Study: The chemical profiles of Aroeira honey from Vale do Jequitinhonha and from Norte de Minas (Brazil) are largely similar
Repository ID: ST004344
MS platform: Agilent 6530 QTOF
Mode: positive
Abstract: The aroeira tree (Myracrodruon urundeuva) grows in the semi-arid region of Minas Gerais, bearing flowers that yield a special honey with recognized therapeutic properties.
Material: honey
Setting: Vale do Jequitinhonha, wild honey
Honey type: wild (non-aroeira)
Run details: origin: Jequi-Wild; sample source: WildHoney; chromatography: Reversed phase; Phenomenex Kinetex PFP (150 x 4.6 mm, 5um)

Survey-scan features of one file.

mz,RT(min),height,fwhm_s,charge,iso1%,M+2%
343.135,10.35,1.3e3,7,-,-,-
163.040,10.35,1.0e3,3,-,-,-
387.198,10.35,9.6e2,4,-,-,-
223.063,10.36,1.1e3,19,-,-,-
304.191,10.37,1.9e3,3,1,32,-
244.941,10.37,1.8e3,18,-,-,-
214.109,10.37,1.4e3,4,-,-,-
123.099,10.38,3.1e3,18,-,-,-
227.109,10.38,1.3e3,6,-,-,-
257.070,10.38,1.0e3,5,-,-,-
313.178,10.38,9.9e2,6,-,-,-
427.157,10.38,9.7e2,6,-,-,-
137.097,10.39,2.8e3,6,-,-,-
241.104,10.39,2.7e3,5,-,-,-
213.077,10.39,1.9e3,7,-,-,-
165.092,10.39,1.8e3,7,-,-,-
119.086,10.40,2.2e3,11,-,-,-
334.169,10.40,1.3e3,7,-,-,-
533.218,10.40,1.0e3,12,-,-,-
123.081,10.40,2.8e3,7,-,-,-
460.158,10.40,2.6e3,4,1,25,-
135.117,10.40,1.2e3,11,-,-,-
181.123,10.40,1.2e3,6,-,-,-
132.102,10.40,9.5e2,9,-,-,-
149.096,10.41,3.3e3,7,-,-,-
460.165,10.41,1.5e3,6,1,44,-
249.110,10.41,1.2e3,4,-,-,-
441.801,10.41,1.2e3,5,-,-,-
163.115,10.41,1.1e3,8,-,-,-
250.146,10.41,1.0e3,3,-,-,-
149.055,10.42,1.8e3,6,-,-,-
165.127,10.42,1.8e3,7,-,-,-
266.118,10.42,1.2e3,4,-,-,-
161.133,10.42,1.1e3,7,-,-,-
285.120,10.42,9.7e2,5,-,-,-
335.101,10.43,2.0e3,12,-,-,-
148.076,10.43,1.5e3,8,-,-,-
127.074,10.43,1.3e3,22,-,-,-
265.024,10.43,1.2e3,12,-,-,-
109.073,10.43,1.1e3,6,-,-,-
